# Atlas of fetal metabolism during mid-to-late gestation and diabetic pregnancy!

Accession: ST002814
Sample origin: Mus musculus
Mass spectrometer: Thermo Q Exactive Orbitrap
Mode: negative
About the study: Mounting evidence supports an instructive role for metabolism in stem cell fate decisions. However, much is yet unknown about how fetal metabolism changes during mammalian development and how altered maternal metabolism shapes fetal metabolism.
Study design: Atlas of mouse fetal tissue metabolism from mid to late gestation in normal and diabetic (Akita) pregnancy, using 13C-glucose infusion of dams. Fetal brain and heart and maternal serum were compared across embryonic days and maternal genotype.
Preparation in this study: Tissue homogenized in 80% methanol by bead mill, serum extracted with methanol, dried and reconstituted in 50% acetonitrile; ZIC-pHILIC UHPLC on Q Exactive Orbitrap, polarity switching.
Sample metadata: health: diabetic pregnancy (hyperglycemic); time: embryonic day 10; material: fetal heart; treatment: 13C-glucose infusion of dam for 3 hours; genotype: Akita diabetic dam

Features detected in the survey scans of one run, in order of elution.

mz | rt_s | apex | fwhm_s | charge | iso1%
180.9894 | 556 | 5.4e4 | 16 | - | -
632.7788 | 556 | 5.0e4 | 40 | - | -
137.0230 | 556 | 5.0e4 | 43 | - | -
154.0129 | 556 | 4.2e4 | 33 | - | -
428.8551 | 556 | 3.9e4 | 46 | - | -
205.0240 | 556 | 3.6e4 | 23 | - | -
268.9732 | 556 | 3.3e4 | 23 | - | -
198.9905 | 556 | 2.9e4 | 13 | - | -
482.9209 | 556 | 2.6e4 | 13 | - | -
139.0055 | 556 | 2.4e4 | 76 | - | -
722.7773 | 556 | 2.3e4 | 30 | - | -
203.0084 | 556 | 2.2e4 | 23 | - | -
189.0291 | 556 | 1.8e4 | 20 | - | -
510.8576 | 559 | 4.1e5 | 40 | - | -
168.9892 | 559 | 3.8e5 | 20 | 1 | 13
608.8341 | 559 | 2.5e5 | 30 | - | -
266.9666 | 559 | 2.4e5 | 16 | - | -
131.0333 | 559 | 2.0e5 | 23 | - | -
171.9992 | 559 | 1.7e5 | 20 | - | -
269.9768 | 559 | 1.1e5 | 16 | - | -
601.9856 | 559 | 9.5e4 | 33 | - | -
229.0704 | 559 | 7.8e4 | 20 | - | -
364.9428 | 559 | 7.5e4 | 16 | - | -
432.8544 | 559 | 5.6e4 | 43 | - | -
212.0187 | 559 | 5.4e4 | 30 | - | -
146.0078 | 559 | 4.4e4 | 26 | - | -
124.0024 | 559 | 3.5e4 | 20 | - | -
292.0420 | 559 | 3.5e4 | 20 | - | -
367.9528 | 559 | 3.3e4 | 16 | - | -
414.8846 | 559 | 3.1e4 | 36 | - | -
293.0453 | 559 | 3.1e4 | 16 | - | -
526.8303 | 559 | 2.9e4 | 27 | - | -
162.0180 | 559 | 2.7e4 | 20 | - | -
221.0193 | 559 | 2.2e4 | 49 | - | -
699.9618 | 559 | 2.2e4 | 33 | - | -
89.0412 | 559 | 1.9e4 | 513 | - | -
289.0319 | 562 | 2.3e5 | 20 | 1 | 12
402.9667 | 562 | 2.0e5 | 20 | - | -
334.8782 | 562 | 1.8e5 | 56 | - | -
196.8933 | 562 | 1.0e5 | 69 | - | -
387.0085 | 562 | 8.8e4 | 20 | - | -
377.0112 | 562 | 7.9e4 | 16 | - | -
190.9502 | 562 | 6.8e4 | 16 | - | -
126.0180 | 562 | 6.6e4 | 23 | - | -
728.7927 | 562 | 5.2e4 | 36 | - | -
406.0908 | 562 | 5.2e4 | 16 | - | -
500.9434 | 562 | 4.8e4 | 16 | - | -
200.0187 | 562 | 4.0e4 | 23 | - | -
552.9061 | 562 | 3.9e4 | 13 | - | -
484.9846 | 562 | 3.6e4 | 13 | - | -
411.9939 | 562 | 3.4e4 | 16 | - | -
207.0443 | 562 | 3.3e4 | 23 | - | -
288.9274 | 562 | 3.2e4 | 13 | - | -
156.0286 | 562 | 2.5e4 | 23 | - | -
730.7554 | 562 | 2.3e4 | 20 | - | -
194.0081 | 562 | 2.2e4 | 13 | - | -
72.9915 | 562 | 1.9e4 | 20 | - | -
114.0181 | 562 | 1.7e4 | 145 | - | -
258.9767 | 566 | 2.8e5 | 20 | - | -
314.0175 | 566 | 2.6e5 | 20 | 1 | 10
356.9533 | 566 | 2.2e5 | 20 | - | -
466.9977 | 566 | 1.2e5 | 16 | - | -
128.9837 | 566 | 1.0e5 | 20 | - | -
454.9298 | 566 | 7.9e4 | 16 | - | -
203.0183 | 566 | 7.4e4 | 26 | - | -
250.9621 | 566 | 6.1e4 | 20 | - | -
422.0242 | 566 | 4.9e4 | 16 | - | -
190.0130 | 566 | 4.7e4 | 33 | - | -
380.0214 | 566 | 3.4e4 | 13 | - | -
524.8883 | 566 | 2.8e4 | 20 | - | -
169.0127 | 566 | 2.7e4 | 26 | - | -
230.0195 | 566 | 2.3e4 | 53 | - | -
211.0236 | 566 | 1.9e4 | 49 | - | -
410.9526 | 566 | 1.8e4 | 13 | - | -
571.0652 | 569 | 3.0e5 | 20 | 1 | 28
361.0068 | 569 | 2.9e5 | 20 | - | -
568.0552 | 569 | 2.4e5 | 20 | 1 | 57
567.0517 | 569 | 2.0e5 | 20 | - | -
423.0207 | 569 | 2.0e5 | 20 | 1 | 15
415.0349 | 569 | 1.7e5 | 23 | 1 | 18
570.0618 | 569 | 1.3e5 | 20 | - | -
504.0091 | 569 | 9.4e4 | 69 | - | -
630.8165 | 569 | 7.8e4 | 49 | - | -
293.9680 | 569 | 7.2e4 | 20 | - | -
523.0550 | 569 | 7.0e4 | 20 | - | -
534.8017 | 569 | 6.2e4 | 59 | - | -
304.9809 | 569 | 5.3e4 | 43 | - | -
574.0754 | 569 | 4.3e4 | 16 | - | -
234.0032 | 569 | 4.2e4 | 23 | - | -
135.0458 | 569 | 3.8e4 | 29 | - | -
282.0192 | 569 | 3.5e4 | 13 | - | -
135.0229 | 569 | 3.4e4 | 26 | - | -
379.0173 | 569 | 3.4e4 | 29 | - | -
135.0240 | 569 | 3.2e4 | 23 | - | -
233.0191 | 569 | 2.7e4 | 36 | - | -
526.8220 | 569 | 2.7e4 | 39 | - | -
522.9254 | 569 | 2.7e4 | 20 | - | -
576.0815 | 569 | 2.7e4 | 13 | - | -
285.0291 | 569 | 2.5e4 | 16 | - | -
184.0002 | 569 | 2.5e4 | 13 | - | -
97.0278 | 569 | 2.4e4 | 13 | - | -
312.9764 | 569 | 2.3e4 | 23 | - | -
428.8441 | 569 | 2.0e4 | 46 | - | -
744.7590 | 569 | 1.9e4 | 23 | - | -
391.0252 | 572 | 4.4e5 | 20 | 1 | 13
280.9805 | 572 | 4.3e5 | 20 | 1 | 6
425.0790 | 572 | 2.1e5 | 20 | 1 | 16
404.0123 | 572 | 1.9e5 | 20 | - | -
124.0057 | 572 | 1.6e5 | 23 | - | -
95.0235 | 572 | 1.1e5 | 23 | - | -
532.8399 | 572 | 9.5e4 | 49 | - | -
367.0152 | 572 | 7.3e4 | 16 | - | -
406.0326 | 572 | 7.0e4 | 83 | - | -
152.0006 | 572 | 6.8e4 | 20 | - | -
326.9719 | 572 | 4.4e4 | 26 | - | -
221.0290 | 572 | 4.1e4 | 26 | - | -
426.9121 | 572 | 3.8e4 | 26 | - | -
166.9738 | 572 | 3.8e4 | 20 | - | -
424.9489 | 572 | 3.3e4 | 23 | - | -
228.9799 | 572 | 3.0e4 | 16 | - | -
211.0000 | 572 | 3.0e4 | 16 | - | -
279.0135 | 572 | 2.5e4 | 20 | - | -
721.9445 | 572 | 2.3e4 | 43 | - | -
378.9571 | 572 | 2.1e4 | 16 | - | -
228.9953 | 572 | 1.9e4 | 29 | - | -
112.9976 | 572 | 1.8e4 | 36 | - | -
176.0185 | 572 | 1.7e4 | 13 | - | -
197.0189 | 576 | 1.3e5 | 23 | - | -
178.9018 | 576 | 3.8e4 | 53 | - | -
536.0664 | 576 | 3.4e4 | 16 | - | -
623.9678 | 576 | 2.4e4 | 46 | - | -
250.8551 | 576 | 2.4e4 | 43 | - | -
328.9359 | 576 | 2.1e4 | 26 | - | -
179.9923 | 576 | 1.8e4 | 13 | - | -
162.0294 | 576 | 1.5e4 | 33 | - | -
201.9802 | 579 | 2.6e5 | 19 | - | -
362.0493 | 579 | 1.9e5 | 19 | 1 | 27
182.0194 | 579 | 8.2e4 | 23 | - | -
273.0120 | 579 | 7.3e4 | 16 | - | -
138.0292 | 579 | 6.8e4 | 23 | - | -
164.9847 | 579 | 5.9e4 | 29 | - | -
319.0421 | 579 | 5.5e4 | 19 | - | -
402.9932 | 579 | 4.9e4 | 23 | - | -
365.0592 | 579 | 4.3e4 | 13 | - | -
213.0063 | 579 | 4.2e4 | 26 | - | -
460.0256 | 579 | 3.8e4 | 20 | - | -
153.0290 | 579 | 3.6e4 | 26 | - | -
133.0319 | 579 | 3.4e4 | 16 | - | -
238.0093 | 579 | 3.0e4 | 20 | - | -
174.9803 | 579 | 2.7e4 | 16 | - | -
274.0153 | 579 | 2.6e4 | 13 | - | -
246.9985 | 579 | 1.2e4 | 26 | - | -
175.0345 | 582 | 3.3e5 | 20 | - | -
132.0286 | 582 | 1.4e5 | 20 | - | -
176.0379 | 582 | 1.2e5 | 20 | - | -
210.0030 | 582 | 1.2e5 | 20 | - | -
177.0415 | 582 | 7.6e4 | 20 | - | -
231.0861 | 582 | 5.7e4 | 23 | - | -
460.9947 | 582 | 5.2e4 | 16 | - | -
407.0086 | 582 | 5.0e4 | 23 | - | -
250.0094 | 582 | 3.8e4 | 49 | - | -
370.9883 | 582 | 3.0e4 | 13 | - | -
230.9956 | 582 | 2.6e4 | 20 | - | -
184.9511 | 582 | 2.5e4 | 53 | - | -
263.4744 | 582 | 2.4e4 | 19 | - | -
189.0391 | 582 | 2.0e4 | 13 | - | -
646.7839 | 582 | 2.0e4 | 39 | - | -
184.0599 | 582 | 1.5e4 | 57 | - | -
265.0416 | 585 | 4.0e5 | 19 | - | -
356.9980 | 585 | 3.0e5 | 19 | 1 | 28
154.9970 | 585 | 1.8e5 | 26 | - | -
363.0182 | 585 | 1.7e5 | 19 | - | -
262.0315 | 585 | 1.6e5 | 19 | 1 | 25
505.9860 | 585 | 1.5e5 | 29 | 1 | 19
454.9745 | 585 | 9.5e4 | 16 | 1 | 29
179.0084 | 585 | 9.4e4 | 36 | - | -
181.0240 | 585 | 7.9e4 | 63 | - | -
360.0081 | 585 | 7.2e4 | 19 | - | -
317.0976 | 585 | 5.7e4 | 19 | - | -
264.0382 | 585 | 5.0e4 | 19 | - | -
197.0078 | 585 | 4.9e4 | 33 | - | -
206.0194 | 585 | 4.8e4 | 128 | - | -
415.0743 | 585 | 4.3e4 | 16 | - | -
96.9937 | 585 | 4.0e4 | 37 | - | -
527.9549 | 585 | 3.8e4 | 26 | - | -
352.8887 | 585 | 3.7e4 | 66 | - | -
574.9329 | 585 | 3.6e4 | 16 | - | -
179.0197 | 585 | 3.4e4 | 36 | - | -
204.0037 | 585 | 3.1e4 | 33 | - | -
476.9562 | 585 | 2.9e4 | 16 | - | -
378.9797 | 585 | 2.4e4 | 16 | - | -
251.0398 | 585 | 2.2e4 | 40 | - | -
313.0066 | 585 | 1.8e4 | 13 | - | -
603.9624 | 585 | 1.7e4 | 20 | - | -
225.0140 | 588 | 2.6e5 | 23 | 1 | 7
155.0082 | 588 | 1.7e5 | 20 | - | -
164.0337 | 588 | 1.9e4 | 20 | - | -
286.9679 | 588 | 1.7e4 | 30 | - | -
121.0324 | 588 | 1.4e4 | 20 | - | -
259.0812 | 588 | 1.3e4 | 29 | - | -
255.9117 | 588 | 1.2e4 | 16 | - | -
254.9122 | 592 | 2.4e5 | 49 | - | -
209.0190 | 592 | 1.5e5 | 26 | - | -
208.0238 | 592 | 1.1e5 | 20 | - | -
274.1399 | 592 | 8.0e4 | 20 | - | -
182.9907 | 592 | 7.7e4 | 174 | - | -
165.0290 | 592 | 7.6e4 | 20 | - | -
184.9843 | 592 | 5.1e4 | 27 | - | -
306.9960 | 592 | 4.7e4 | 23 | - | -
349.0527 | 592 | 4.7e4 | 26 | - | -
177.9800 | 592 | 4.4e4 | 20 | - | -
306.0010 | 592 | 2.7e4 | 16 | - | -
187.9942 | 592 | 2.7e4 | 20 | - | -
652.7979 | 592 | 2.3e4 | 39 | - | -
309.0597 | 592 | 2.0e4 | 47 | - | -
257.0194 | 592 | 1.9e4 | 27 | - | -
372.1160 | 592 | 1.9e4 | 13 | - | -
311.0608 | 592 | 1.9e4 | 20 | - | -
450.8256 | 592 | 1.8e4 | 20 | - | -
246.9606 | 592 | 1.6e4 | 503 | - | -
226.0093 | 592 | 1.6e4 | 16 | - | -
205.0342 | 592 | 1.5e4 | 27 | - | -
195.0498 | 592 | 1.4e4 | 37 | - | -
184.9681 | 592 | 1.4e4 | 36 | - | -
163.0750 | 592 | 1.2e4 | 432 | - | -
247.0098 | 592 | 1.1e4 | 30 | - | -
216.9270 | 595 | 4.2e5 | 83 | - | -
136.0136 | 595 | 2.0e5 | 23 | - | -
118.9970 | 595 | 1.8e5 | 20 | - | -
215.0548 | 595 | 1.1e5 | 17 | - | -
207.0034 | 595 | 9.6e4 | 56 | - | -
434.8624 | 595 | 9.5e4 | 46 | - | -
238.9093 | 595 | 6.4e4 | 36 | - | -
149.0075 | 595 | 6.0e4 | 27 | - | -
454.8367 | 595 | 4.0e4 | 46 | - | -
232.8922 | 595 | 3.7e4 | 49 | - | -
330.8691 | 595 | 3.3e4 | 49 | - | -
232.9011 | 595 | 3.0e4 | 79 | - | -
330.8781 | 595 | 2.4e4 | 56 | - | -
137.0342 | 595 | 2.0e4 | 54 | - | -
224.0302 | 595 | 1.8e4 | 20 | - | -
548.8058 | 595 | 1.7e4 | 26 | - | -
231.0498 | 595 | 1.6e4 | 24 | - | -
171.0032 | 595 | 1.5e4 | 16 | - | -
352.8601 | 595 | 1.5e4 | 23 | - | -
189.0028 | 595 | 1.4e4 | 13 | - | -
156.9473 | 595 | 1.4e4 | 20 | - | -
249.0246 | 595 | 1.2e4 | 40 | - | -
303.0822 | 598 | 3.7e5 | 17 | 1 | 16
401.0588 | 598 | 3.4e5 | 13 | 1 | 14
174.9454 | 598 | 1.4e5 | 86 | - | -
336.8859 | 598 | 1.1e5 | 40 | - | -
222.9983 | 598 | 1.0e5 | 20 | - | -
288.0827 | 598 | 9.9e4 | 17 | - | -
198.9164 | 598 | 9.5e4 | 83 | - | -
224.0186 | 598 | 9.5e4 | 23 | - | -
249.0142 | 598 | 5.0e4 | 43 | - | -
285.0717 | 598 | 4.8e4 | 17 | - | -
223.0233 | 598 | 4.7e4 | 24 | - | -
220.8985 | 598 | 4.7e4 | 40 | - | -
213.0139 | 598 | 4.5e4 | 30 | - | -
180.0036 | 598 | 4.1e4 | 27 | - | -
428.0145 | 598 | 4.1e4 | 33 | - | -
252.9508 | 598 | 3.8e4 | 13 | - | -
525.9915 | 598 | 3.4e4 | 43 | - | -
170.0079 | 598 | 3.3e4 | 20 | - | -
260.8913 | 598 | 3.1e4 | 23 | - | -
456.8450 | 598 | 3.0e4 | 33 | - | -
356.8603 | 598 | 2.8e4 | 43 | - | -
554.8219 | 598 | 2.7e4 | 36 | - | -
224.9146 | 598 | 2.6e4 | 23 | - | -
254.8745 | 598 | 2.4e4 | 27 | - | -
358.8678 | 598 | 2.3e4 | 27 | - | -
665.2127 | 598 | 2.3e4 | 17 | - | -
173.0440 | 598 | 2.2e4 | 24 | - | -
276.8941 | 598 | 2.1e4 | 30 | - | -
169.0239 | 598 | 1.9e4 | 24 | - | -
186.0144 | 598 | 1.9e4 | 13 | - | -
206.0453 | 598 | 1.9e4 | 27 | - | -
352.8507 | 598 | 1.8e4 | 27 | - | -
238.8968 | 598 | 1.7e4 | 17 | - | -
434.8495 | 598 | 1.6e4 | 20 | - | -
196.9278 | 598 | 1.5e4 | 20 | - | -
272.9230 | 598 | 1.4e4 | 20 | - | -
449.9965 | 598 | 1.3e4 | 13 | - | -
127.0133 | 598 | 1.2e4 | 17 | - | -
231.0146 | 598 | 1.2e4 | 20 | - | -
167.9429 | 598 | 1.1e4 | 17 | - | -
326.9793 | 602 | 3.6e5 | 17 | 1 | 5
168.9797 | 602 | 2.4e5 | 20 | - | -
338.0651 | 602 | 1.7e5 | 17 | - | -
154.9735 | 602 | 1.4e5 | 17 | - | -
409.0064 | 602 | 1.0e5 | 17 | - | -
136.9605 | 602 | 8.5e4 | 89 | - | -
424.9562 | 602 | 8.4e4 | 17 | - | -
281.0690 | 602 | 8.3e4 | 14 | - | -
213.0026 | 602 | 7.1e4 | 20 | - | -
158.9424 | 602 | 6.9e4 | 30 | - | -
210.9904 | 602 | 6.8e4 | 17 | - | -
146.0443 | 602 | 5.8e4 | 20 | - | -
190.0344 | 602 | 5.1e4 | 17 | - | -
162.9851 | 602 | 4.0e4 | 17 | - | -
178.0131 | 602 | 3.8e4 | 20 | - | -
286.0122 | 602 | 3.7e4 | 33 | - | -
122.9660 | 602 | 2.7e4 | 27 | - | -
192.9182 | 602 | 2.6e4 | 27 | - | -
233.0292 | 602 | 2.5e4 | 30 | - | -
217.0341 | 602 | 2.3e4 | 33 | - | -
108.3204 | 602 | 2.3e4 | 17 | - | -
187.0235 | 602 | 2.3e4 | 30 | - | -
250.0354 | 602 | 1.7e4 | 37 | - | -
156.9417 | 602 | 1.6e4 | 17 | - | -
134.9239 | 602 | 1.6e4 | 33 | - | -
236.8725 | 602 | 1.4e4 | 17 | - | -
330.0379 | 602 | 1.2e4 | 17 | - | -
236.1725 | 602 | 1.2e4 | 264 | - | -
298.9620 | 605 | 1.8e5 | 20 | - | -
249.9983 | 605 | 7.2e4 | 24 | - | -
182.9544 | 605 | 7.2e4 | 73 | - | -
154.0129 | 605 | 6.8e4 | 17 | - | -
387.0435 | 605 | 6.3e4 | 17 | - | -
142.9793 | 605 | 5.7e4 | 40 | - | -
217.0705 | 605 | 5.4e4 | 24 | - | -
180.9506 | 605 | 4.5e4 | 86 | - | -
505.0748 | 605 | 4.0e4 | 13 | - | -
121.0028 | 605 | 3.5e4 | 17 | - | -
307.1500 | 605 | 2.9e4 | 37 | - | -
201.0138 | 605 | 2.8e4 | 24 | - | -
142.9970 | 605 | 2.6e4 | 14 | - | -
184.9308 | 605 | 2.6e4 | 27 | - | -
228.0136 | 605 | 2.1e4 | 30 | - | -
250.0209 | 605 | 2.1e4 | 20 | - | -
376.9391 | 605 | 2.0e4 | 14 | - | -
245.0656 | 605 | 2.0e4 | 27 | - | -
270.0610 | 605 | 1.9e4 | 17 | - | -
274.0095 | 605 | 1.8e4 | 34 | - | -
265.0092 | 605 | 1.3e4 | 37 | - | -
120.9925 | 605 | 1.1e4 | 68 | - | -
289.0667 | 609 | 2.0e5 | 17 | - | -
209.0289 | 609 | 1.8e5 | 27 | 1 | 7
165.0389 | 609 | 7.8e4 | 27 | - | -
182.9552 | 609 | 7.1e4 | 85 | - | -
183.0283 | 609 | 5.4e4 | 47 | - | -
271.0562 | 609 | 3.6e4 | 17 | - | -
219.0134 | 609 | 3.0e4 | 24 | - | -
247.0812 | 609 | 2.6e4 | 27 | - | -
298.0450 | 609 | 2.1e4 | 17 | - | -
144.0286 | 609 | 2.0e4 | 20 | - | -
206.0305 | 609 | 2.0e4 | 20 | - | -
185.0268 | 609 | 1.6e4 | 70 | - | -
121.0325 | 609 | 1.2e4 | 13 | - | -
305.0675 | 612 | 4.1e5 | 17 | 2 | 28
709.1174 | 612 | 2.0e5 | 20 | 1 | 26
633.1243 | 612 | 9.0e4 | 17 | 1 | 29
731.1004 | 612 | 8.0e4 | 17 | 1 | 24
328.9045 | 612 | 5.5e4 | 17 | - | -
829.0767 | 612 | 5.3e4 | 13 | - | -
807.0952 | 612 | 4.9e4 | 13 | - | -
88.9930 | 612 | 4.7e4 | 27 | - | -
99.9879 | 612 | 4.5e4 | 20 | - | -
230.9276 | 612 | 3.8e4 | 17 | - | -
236.0226 | 612 | 2.6e4 | 13 | - | -
198.9905 | 612 | 2.1e4 | 13 | - | -
230.9625 | 612 | 1.8e4 | 20 | - | -
905.0701 | 612 | 1.7e4 | 13 | - | -
248.0190 | 612 | 1.5e4 | 13 | - | -
172.0965 | 612 | 1.3e4 | 398 | - | -
156.0035 | 615 | 2.9e5 | 20 | - | -
208.9454 | 615 | 2.8e5 | 17 | - | -
110.9684 | 615 | 2.8e5 | 17 | - | -
210.9709 | 615 | 2.1e5 | 13 | - | -
88.9645 | 615 | 1.9e5 | 13 | - | -
306.9227 | 615 | 1.7e5 | 17 | - | -
88.9962 | 615 | 1.7e5 | 17 | - | -
112.9864 | 615 | 1.3e5 | 17 | - | -
112.0136 | 615 | 1.1e5 | 24 | - | -
288.9486 | 615 | 9.6e4 | 17 | - | -
198.0141 | 615 | 9.0e4 | 20 | - | -
228.9199 | 615 | 8.8e4 | 24 | - | -
320.9227 | 615 | 7.1e4 | 13 | - | -
154.0242 | 615 | 7.1e4 | 17 | - | -
88.9752 | 615 | 6.0e4 | 20 | - | -
209.9746 | 615 | 5.2e4 | 13 | - | -
426.8815 | 615 | 4.9e4 | 13 | - | -
182.8974 | 615 | 4.7e4 | 87 | - | -
588.0724 | 615 | 4.6e4 | 17 | - | -
270.9380 | 615 | 4.1e4 | 13 | - | -
254.9805 | 615 | 3.6e4 | 27 | - | -
150.9607 | 615 | 3.2e4 | 17 | - | -
182.9454 | 615 | 2.8e4 | 37 | - | -
306.0655 | 615 | 2.7e4 | 13 | - | -
253.9808 | 615 | 2.6e4 | 13 | - | -
172.9687 | 615 | 1.9e4 | 13 | - | -
184.8928 | 615 | 1.6e4 | 214 | - | -
220.9381 | 619 | 1.9e5 | 20 | - | -
300.0747 | 619 | 1.2e5 | 17 | - | -
201.1344 | 619 | 6.7e4 | 24 | - | -
178.9818 | 619 | 6.3e4 | 17 | - | -
128.9663 | 619 | 4.4e4 | 17 | - | -
144.9439 | 619 | 3.8e4 | 17 | - | -
